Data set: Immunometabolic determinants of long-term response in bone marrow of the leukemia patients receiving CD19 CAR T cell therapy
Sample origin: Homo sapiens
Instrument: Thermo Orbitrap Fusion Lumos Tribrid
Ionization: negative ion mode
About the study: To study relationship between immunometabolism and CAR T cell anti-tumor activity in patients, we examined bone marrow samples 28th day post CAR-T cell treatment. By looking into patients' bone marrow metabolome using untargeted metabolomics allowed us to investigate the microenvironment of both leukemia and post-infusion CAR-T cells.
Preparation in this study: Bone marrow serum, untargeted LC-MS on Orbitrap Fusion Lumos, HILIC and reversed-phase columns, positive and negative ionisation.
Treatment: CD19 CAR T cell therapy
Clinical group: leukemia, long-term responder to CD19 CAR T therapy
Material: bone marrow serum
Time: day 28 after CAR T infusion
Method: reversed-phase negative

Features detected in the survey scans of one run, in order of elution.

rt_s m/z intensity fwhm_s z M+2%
79 466.9107 1.5e5 4 - -
79 254.9818 3.2e5 3 - -
79 190.9049 3.1e5 6 - -
79 160.9129 2.1e5 5 - -
79 227.8946 2.1e5 5 - -
79 766.9885 1.6e5 5 - -
80 215.8686 1.2e6 6 - -
80 217.8657 7.0e5 7 - -
80 428.9617 4.1e5 10 1 -
80 726.9958 3.4e5 5 - -
80 255.8223 1.2e6 3 - -
80 257.8193 1.1e6 3 - -
80 345.9998 2.3e5 12 - -
80 129.8674 1.7e5 25 - -
81 153.8687 9.0e5 6 - -
81 291.0837 7.2e5 12 1 -
81 155.8658 5.6e5 3 - -
81 258.0026 4.4e5 5 - -
81 540.0679 3.3e5 5 1 25
81 259.9995 3.2e5 5 - -
81 518.0879 2.5e5 4 - -
81 282.9680 1.7e5 3 - -
81 269.0443 1.6e5 6 - -
81 204.9969 1.6e5 4 - -
81 253.9913 1.5e5 5 - -
82 127.8704 1.0e6 22 - -
82 288.9576 9.3e5 4 - -
82 250.9838 9.3e5 4 - -
82 191.0198 8.3e5 4 - -
82 381.0055 7.9e5 7 1 -
82 348.1682 7.4e5 3 - -
82 207.0444 6.3e5 3 - -
82 115.9208 5.5e5 5 - -
82 122.8942 4.9e5 7 - -
82 135.8948 4.9e5 4 - -
82 100.9337 3.4e5 5 - -
82 347.1551 3.3e5 3 - -
82 112.0404 3.2e5 3 - -
82 473.2973 3.0e5 3 - -
82 394.1734 3.0e5 3 - -
82 338.1395 2.9e5 3 - -
82 232.0546 2.8e5 4 - -
82 252.0609 2.8e5 4 - -
82 170.8709 2.7e5 10 - -
82 126.8810 2.7e5 10 - -
82 357.1838 2.7e5 3 - -
82 132.9002 2.4e5 4 - -
82 132.9235 2.4e5 5 - -
82 164.9274 2.2e5 11 - -
82 161.8572 2.1e5 6 - -
82 341.1475 2.0e5 3 - -
82 215.0264 2.0e5 4 - -
82 427.2919 2.0e5 3 - -
82 259.0155 1.9e5 5 - -
82 336.0191 1.8e5 5 - -
82 458.1344 1.8e5 3 - -
82 567.0280 1.7e5 4 - -
82 190.0180 1.7e5 2 - -
82 242.0326 1.7e5 4 - -
82 270.0521 1.7e5 5 - -
82 325.9901 1.7e5 5 - -
82 459.1338 1.6e5 4 - -
82 222.0259 1.6e5 5 - -
82 180.8599 1.5e5 25 - -
82 346.0475 1.5e5 3 - -
82 124.1219 6.9e5 3 - -
82 117.9287 6.6e5 15 1 -
82 295.0053 5.4e5 11 1 -
82 141.9126 3.7e5 3 - -
82 250.0652 2.8e5 5 - -
82 123.9465 2.6e5 3 - -
82 249.9946 2.6e5 3 - -
82 260.0233 2.1e5 4 - -
82 240.0365 1.9e5 5 - -
82 123.9020 1.9e5 3 - -
82 276.0646 1.8e5 5 - -
82 277.0638 1.7e5 4 - -
82 170.8333 1.7e5 4 - -
82 195.0449 1.5e5 4 - -
83 389.9917 3.4e5 11 - -
83 114.9342 2.6e5 15 - -
83 452.0794 2.0e5 3 - -
83 340.1180 1.8e5 3 - -
83 124.8913 1.5e5 9 - -
84 426.9646 9.9e5 11 1 -
84 276.9131 4.8e5 3 - -
84 278.9101 4.4e5 3 - -
84 270.0099 4.3e5 3 - -
84 388.9922 4.0e5 11 - -
84 458.9754 3.1e5 11 1 -
84 259.9811 2.9e5 3 - -
84 556.0621 2.8e5 6 1 -
84 240.9367 2.7e5 3 - -
84 673.2314 2.1e5 5 1 -
84 242.9336 2.0e5 3 - -
84 261.9780 1.5e5 3 - -
84 144.9675 7.4e5 5 - -
84 183.8484 5.8e5 3 - -
84 157.9010 5.1e5 3 - -
84 185.8454 3.8e5 3 - -
84 154.9963 3.3e5 5 - -
84 146.9645 2.5e5 5 - -
84 148.8796 2.1e5 5 - -
85 121.0445 3.4e5 38 - -
85 217.0830 2.6e5 4 - -
85 228.8461 8.0e5 5 - -
85 176.8750 5.7e5 5 - -
85 230.8430 5.5e5 5 - -
85 241.8237 2.9e5 4 - -
85 278.8284 2.9e5 4 - -
85 247.8504 2.5e5 3 - -
85 249.8474 2.1e5 3 - -
85 466.9102 1.9e5 4 - -
85 280.8253 1.9e5 5 - -
85 243.8204 1.9e5 4 - -
85 761.0005 1.7e5 5 1 -
85 178.8720 1.7e5 5 - -
85 368.9779 1.5e5 11 - -
85 142.9139 1.5e5 4 - -
85 351.9976 1.5e5 19 - -
86 201.8021 1.1e6 5 - -
86 153.0307 5.6e5 3 - -
86 193.8157 5.0e5 7 - -
86 135.9021 3.3e5 12 - -
86 301.0211 3.2e5 3 - -
86 181.8381 2.5e5 5 - -
86 132.9178 2.4e5 13 - -
86 187.1089 2.0e5 3 - -
86 118.9270 1.8e5 52 - -
86 166.0180 1.8e5 3 - -
86 162.8936 1.7e5 14 - -
86 146.0824 4.2e5 3 - -
86 221.8425 3.3e5 9 - -
86 227.8945 2.9e5 4 - -
86 114.9517 2.4e5 11 - -
86 160.9128 2.3e5 4 - -
86 311.0500 2.0e5 2 - -
86 476.9387 1.7e5 4 - -
86 180.9734 1.5e5 10 - -
87 209.8338 1.1e6 4 - -
87 225.8974 8.8e5 4 - -
87 217.8656 8.4e5 4 - -
87 188.9077 8.4e5 4 - -
87 222.8113 8.3e5 4 - -
87 207.9312 4.1e5 4 - -
87 145.9309 3.9e5 6 - -
87 161.8500 3.8e5 4 - -
87 163.8471 3.7e5 4 - -
87 170.9415 3.7e5 6 - -
87 190.9047 3.6e5 4 - -
87 172.9372 3.6e5 6 - -
87 203.8443 1.9e5 4 - -
87 219.8627 1.7e5 3 - -
87 199.9362 1.6e5 5 - -
87 190.9285 1.5e5 4 - -
88 219.8455 5.3e5 6 - -
88 174.9562 3.1e5 8 - -
88 196.9412 2.4e5 4 - -
88 212.0208 2.3e5 2 - -
88 222.0497 2.3e5 2 - -
88 200.9332 1.8e5 4 - -
88 265.8510 1.7e5 4 - -
88 216.8219 1.7e5 4 - -
88 245.0780 4.2e5 2 - -
88 116.0354 3.9e5 3 - -
88 281.0545 2.8e5 2 - -
88 246.9615 1.9e5 4 - -
88 256.9905 1.5e5 3 - -
89 235.0085 1.2e6 2 - -
89 432.9534 8.7e5 2 - -
89 414.9902 8.4e5 3 - -
89 559.0160 8.1e5 3 1 8
89 442.9824 7.9e5 2 - -
89 311.9437 6.8e5 2 - -
89 306.9389 6.3e5 4 1 -
89 329.8600 4.8e5 3 - -
89 327.8629 4.5e5 3 - -
89 416.9858 3.9e5 3 - -
89 310.9308 3.6e5 2 - -
89 434.9504 3.3e5 2 - -
89 580.9987 3.3e5 2 - -
89 292.8938 3.0e5 3 - -
89 543.0213 2.9e5 4 - -
89 291.8862 2.6e5 3 - -
89 605.0008 2.5e5 2 - -
89 294.8913 2.3e5 3 - -
89 436.9734 2.2e5 3 - -
89 534.0057 2.1e5 3 - -
89 342.9412 2.1e5 2 - -
89 464.9641 2.0e5 2 - -
89 425.0191 2.0e5 3 - -
89 425.9350 1.9e5 2 - -
89 296.9792 1.9e5 3 - -
89 386.2161 1.8e5 2 - -
89 293.8832 1.7e5 3 - -
89 312.9510 1.6e5 3 - -
89 312.9116 1.6e5 2 - -
89 482.9044 1.6e5 2 - -
89 331.8574 1.5e5 5 - -
89 555.9891 1.1e6 2 - -
89 424.9455 9.1e5 2 - -
89 737.0524 8.9e5 2 - -
89 503.0288 7.5e5 2 - -
89 541.0251 6.9e5 2 - -
89 373.0052 6.9e5 2 - -
89 286.9704 6.8e5 3 - -
89 248.9357 6.3e5 2 - -
89 166.0139 5.6e5 3 - -
89 423.9379 5.4e5 2 - -
89 379.0132 5.3e5 3 - -
89 456.9569 5.2e5 2 - -
89 591.9660 5.1e5 2 - -
89 434.9738 5.1e5 2 - -
89 426.9443 3.7e5 2 - -
89 459.9146 3.7e5 2 - -
89 419.0022 2.9e5 2 - -
89 727.0448 2.9e5 2 - -
89 264.9518 2.7e5 3 - -
89 461.9116 2.6e5 2 - -
89 257.0164 2.3e5 3 - -
89 178.2958 1.6e5 4 - -
90 412.9834 1.2e6 2 - -
90 675.2232 8.4e5 2 - -
90 318.9801 8.1e5 2 - -
90 373.0262 7.4e5 3 - -
90 499.9747 7.3e5 2 - -
90 313.0427 7.1e5 2 - -
90 389.0058 6.7e5 2 - -
90 345.9409 6.3e5 2 - -
90 390.0053 6.3e5 2 - -
90 119.0350 4.3e5 3 - -
90 165.0059 4.2e5 4 - -
90 384.9326 3.7e5 2 - -
90 174.0408 3.6e5 2 - -
90 347.9381 2.4e5 2 - -
90 187.0725 2.1e5 2 - -
90 254.9817 2.0e5 7 - -
90 257.9247 1.9e5 2 - -
90 421.9785 5.5e5 2 - -
90 372.0239 4.3e5 2 - -
90 101.0244 3.2e5 4 - -
90 524.9972 2.7e5 2 - -
90 406.9966 2.1e5 2 - -
90 341.0052 2.0e5 2 - -
90 234.9147 1.9e5 3 - -
90 197.0681 1.6e5 4 - -
90 347.0222 1.5e5 2 - -
91 242.9791 1.1e6 3 - -
91 203.0142 5.3e5 3 - -
91 263.0086 4.3e5 3 - -
91 229.9724 3.4e5 3 - -
91 343.9817 3.4e5 2 - -
91 240.9836 3.1e5 3 - -
91 266.9830 3.0e5 3 - -
91 311.0095 2.8e5 2 - -
91 187.9778 2.7e5 3 - -
91 232.9756 2.7e5 3 - -
91 312.0087 2.7e5 2 - -
91 267.9820 2.6e5 3 - -
91 188.9494 2.2e5 4 - -
91 307.0351 2.2e5 2 - -
91 332.9915 2.1e5 2 - -
91 155.9521 2.1e5 3 - -
91 232.9140 1.8e5 3 - -
91 455.9484 1.6e5 4 - -
91 257.0280 1.6e5 3 - -
91 228.9161 1.6e5 3 - -
91 386.8438 1.5e5 3 - -
91 159.8602 9.5e5 3 - -
91 258.9495 8.6e5 3 - -
91 127.8703 8.4e5 3 - -
91 148.9801 6.4e5 3 - -
91 259.8162 5.1e5 4 - -
91 147.0299 4.7e5 3 - -
91 392.9454 3.9e5 2 - -
91 178.9205 3.9e5 3 - -
91 260.9464 3.6e5 3 - -
91 171.9469 3.3e5 4 - -
91 217.8834 3.1e5 3 - -
91 318.9610 3.1e5 3 - -
91 169.8993 2.4e5 3 - -
91 402.9744 2.3e5 2 - -
91 208.9738 2.3e5 3 - -
91 123.9465 2.3e5 9 - -
91 333.9908 2.0e5 2 - -
91 211.8940 1.9e5 3 - -
91 171.8965 1.8e5 3 - -
91 161.8573 1.8e5 3 - -
91 273.9006 1.7e5 3 - -
91 228.9423 1.6e5 3 - -
91 394.9418 1.5e5 2 - -
92 160.8422 1.2e6 4 - -
92 196.9571 1.1e6 4 - -
92 233.9469 5.4e5 4 - -
92 223.9182 4.0e5 3 - -
92 270.9578 3.9e5 4 - -
92 186.9285 3.2e5 3 - -
92 218.9823 2.3e5 4 - -
92 244.9584 1.6e5 4 - -
93 114.0273 5.1e5 2 - -
93 151.0071 2.4e5 3 - -
93 328.9933 1.1e6 3 1 -
93 359.9701 5.0e5 3 1 -
93 307.0588 4.5e5 3 - -
93 385.0553 4.5e5 3 1 -
93 337.9882 2.2e5 4 - -
93 329.0407 1.9e5 3 - -
94 274.9854 5.9e5 6 - -
94 112.0149 4.0e5 2 - -
94 487.9725 4.0e5 6 1 -
94 355.8866 2.3e5 5 - -
94 276.9824 1.8e5 7 - -
94 253.0036 8.3e5 7 1 33
94 319.9099 5.8e5 6 1 65
94 457.0433 4.5e5 5 - -
94 316.9522 4.4e5 6 - -
94 349.9886 4.1e5 4 - -
94 531.0524 3.9e5 5 1 -
94 263.0323 3.0e5 6 - -
94 487.9254 2.1e5 5 1 -
94 587.0403 1.9e5 5 - -
94 684.0247 1.9e5 4 - -
94 357.8836 1.8e5 5 - -
94 291.9666 1.7e5 6 - -
94 496.9202 1.7e5 5 - -
94 434.0184 1.6e5 5 - -
95 134.8947 1.1e6 6 - -
95 456.9960 9.4e5 5 1 6
95 188.9801 7.2e5 6 - -
95 330.9726 7.0e5 5 - -
95 217.0268 6.4e5 6 1 -
95 431.0361 5.9e5 5 - -
95 112.0151 5.7e5 4 - -
95 314.9944 5.7e5 5 - -
95 285.0142 4.9e5 6 - -
95 177.0344 4.5e5 6 - -
95 294.9700 3.8e5 6 - -
95 185.0569 3.6e5 4 - -
95 122.8942 3.4e5 9 - -
95 203.9665 3.0e5 6 - -
95 631.1136 2.8e5 4 - -
95 176.0281 2.7e5 6 - -
95 249.9721 2.5e5 6 - -
95 768.3320 2.4e5 2 - -
95 151.0551 2.4e5 6 - -
95 132.0382 2.1e5 5 - -
95 239.9433 2.0e5 6 - -
95 594.2624 2.0e5 3 - -
95 662.0434 1.7e5 5 1 -
95 165.9873 1.7e5 8 - -
95 281.9049 1.6e5 5 - -
95 322.9247 1.5e5 6 - -
95 136.8918 3.4e5 6 - -
95 412.0731 2.5e5 5 - -
95 320.9439 2.3e5 6 - -
95 184.9549 2.1e5 5 - -
95 658.0181 1.7e5 4 - -
95 627.0885 1.6e5 4 - -
95 315.8848 1.6e5 5 - -
95 345.9238 1.5e5 6 - -
96 439.9838 1.1e6 5 1 -
96 430.9890 8.2e5 5 1 7
96 461.9658 6.0e5 5 1 -
96 115.9208 4.1e5 8 - -
96 453.0182 2.0e5 5 - -
96 248.9785 2.0e5 6 - -
96 336.9291 2.0e5 6 - -
96 336.9762 1.9e5 6 - -
96 433.0181 1.7e5 5 - -
96 679.9999 1.5e5 4 - -
96 310.9692 1.5e5 5 - -
96 293.0124 1.5e5 6 - -
97 452.9708 5.2e5 5 1 -
97 279.9078 4.7e5 6 - -
97 252.9470 3.9e5 5 - -
97 405.0291 3.1e5 5 - -
97 324.9597 2.9e5 5 - -
97 173.0092 2.8e5 5 - -
97 326.9474 2.6e5 4 - -
97 304.9734 2.4e5 5 - -
97 305.0182 1.8e5 2 - -
97 483.9474 1.7e5 5 - -
97 435.9587 1.5e5 4 - -
97 289.9369 7.7e5 5 - -
97 361.9494 2.8e5 6 - -
97 144.9235 1.9e5 8 - -
97 213.0016 1.8e5 6 - -
98 216.0336 2.0e5 2 - -
99 289.0678 1.1e6 2 - -
99 425.0055 5.2e5 3 1 -
99 129.0193 3.8e5 3 - -
99 420.0829 3.1e5 3 - -
99 466.0410 2.3e5 3 - -
99 311.0498 1.9e5 3 - -
99 398.1009 1.6e5 3 - -
100 331.0913 1.2e6 2 - -
100 469.0734 7.1e5 2 - -
100 185.9940 7.1e5 2 - -
100 196.0227 6.0e5 3 - -
100 371.0364 5.7e5 2 - -
